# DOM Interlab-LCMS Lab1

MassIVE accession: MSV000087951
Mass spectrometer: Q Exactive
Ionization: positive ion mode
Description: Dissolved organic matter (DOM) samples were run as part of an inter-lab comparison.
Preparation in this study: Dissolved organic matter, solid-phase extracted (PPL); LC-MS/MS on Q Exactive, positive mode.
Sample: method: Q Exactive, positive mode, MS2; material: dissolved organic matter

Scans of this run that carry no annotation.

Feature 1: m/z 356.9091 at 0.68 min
90.977 100
220.935 98
288.922 41

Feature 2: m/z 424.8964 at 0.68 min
90.977 100
220.935 95
221.109 2
288.922 58

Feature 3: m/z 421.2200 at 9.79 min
93.071 6
95.086 6
105.070 6
109.101 7
318.044 9
318.074 8
331.229 7
347.221 11
359.221 14
421.215 100

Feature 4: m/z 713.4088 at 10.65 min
138.010 5
239.089 14
457.171 6
497.306 34
713.407 100
